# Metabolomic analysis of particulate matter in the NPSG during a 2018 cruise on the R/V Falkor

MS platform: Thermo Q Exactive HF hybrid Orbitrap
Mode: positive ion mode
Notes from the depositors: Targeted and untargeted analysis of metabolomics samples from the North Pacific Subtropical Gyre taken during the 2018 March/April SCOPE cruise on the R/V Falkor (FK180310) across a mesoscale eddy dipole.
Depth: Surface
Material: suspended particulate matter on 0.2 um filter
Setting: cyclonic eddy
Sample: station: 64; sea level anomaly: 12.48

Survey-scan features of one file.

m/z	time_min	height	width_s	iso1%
249.185	12.89	4.0e4	8	-
243.207	12.89	3.6e4	6	-
173.117	12.89	3.6e4	7	-
286.001	12.92	7.3e4	16	-
207.138	12.92	5.1e4	20	-
143.070	12.92	5.1e4	46	-
283.154	12.94	9.7e4	282	-
285.005	12.94	7.6e4	5	-
251.164	12.94	5.6e4	132	-
167.143	12.94	4.3e4	19	-
260.149	12.95	1.1e5	301	-
209.048	12.95	9.4e4	8	-
95.049	12.95	8.3e4	15	-
175.112	12.95	5.3e4	15	-
281.920	12.95	5.0e4	5	-
310.310	12.95	5.0e4	6	-
205.001	12.95	4.9e4	8	-
140.107	12.95	4.3e4	44	-
106.066	12.95	4.2e4	7	-
181.170	12.97	1.4e5	531	-
225.112	12.97	1.4e5	277	-
280.263	12.97	1.1e5	420	-
261.997	12.97	9.9e4	61	-
269.138	12.97	9.1e4	288	-
159.117	12.97	4.7e4	9	-
263.994	12.97	4.5e4	6	-
285.133	12.97	4.2e4	8	-
286.165	12.97	4.1e4	7	-
223.005	12.98	2.3e5	62	-
130.159	12.98	1.3e5	15	-
369.050	12.98	1.0e5	18	-
237.149	12.98	9.5e4	90	-
295.190	12.98	4.3e4	6	-
158.154	13.00	9.5e4	83	-
241.107	13.00	8.8e4	269	-
179.981	13.00	6.4e4	60	-
245.138	13.00	6.2e4	168	-
385.935	13.00	5.9e4	12	-
126.091	13.00	5.0e4	40	-
256.263	13.00	4.3e4	7	-
470.882	13.09	2.6e5	45	-
194.118	13.09	2.0e5	632	-
125.107	13.09	1.3e5	408	-
267.159	13.09	1.1e5	76	-
223.133	13.09	1.1e5	349	-
122.071	13.09	1.0e5	30	-
165.114	13.09	7.7e4	9	-
827.946	13.09	7.1e4	26	-
297.170	13.09	5.8e4	5	-
486.858	13.09	5.4e4	7	-
398.910	13.09	5.2e4	12	-
191.107	13.09	5.0e4	30	-
766.493	13.10	2.2e5	17	-
367.971	13.10	1.7e5	37	-
336.001	13.10	1.5e5	36	-
461.928	13.10	1.2e5	38	-
625.840	13.10	1.1e5	39	-
815.855	13.10	8.5e4	36	-
472.878	13.10	8.1e4	46	-
816.948	13.10	7.6e4	20	-
512.843	13.10	5.3e4	11	-
236.985	13.12	2.5e5	57	-
345.989	13.12	1.9e5	20	-
584.913	13.12	1.9e5	30	-
511.895	13.12	1.8e5	38	30
294.938	13.12	1.7e5	43	-
395.950	13.12	1.5e5	31	-
482.966	13.12	1.5e5	36	-
577.973	13.12	1.4e5	20	-
651.499	13.12	1.3e5	12	-
535.506	13.12	1.3e5	13	-
609.863	13.12	1.3e5	32	-
464.877	13.12	1.1e5	31	-
179.010	13.12	1.1e5	40	-
535.895	13.12	1.1e5	16	-
690.970	13.12	1.1e5	25	-
828.881	13.12	9.2e4	19	-
611.860	13.12	8.1e4	24	-
584.813	13.12	8.0e4	29	-
563.893	13.12	6.7e4	25	-
716.836	13.12	5.3e4	27	-
177.091	13.12	5.1e4	12	-
680.884	13.12	4.8e4	9	-
469.918	13.13	2.7e5	31	-
483.899	13.13	2.4e5	26	-
252.964	13.13	2.3e5	37	-
880.488	13.13	2.2e5	18	82
364.013	13.13	2.1e5	26	-
598.893	13.13	2.1e5	30	-
250.026	13.13	2.0e5	27	-
368.905	13.13	1.8e5	36	-
814.901	13.13	1.4e5	26	-
596.996	13.13	1.2e5	18	-
711.991	13.13	1.2e5	23	-
551.873	13.13	1.1e5	34	-
246.028	13.13	1.1e5	63	-
579.871	13.13	1.0e5	29	-
335.964	13.13	9.0e4	32	-
699.807	13.13	8.4e4	29	-
177.948	13.13	8.2e4	60	-
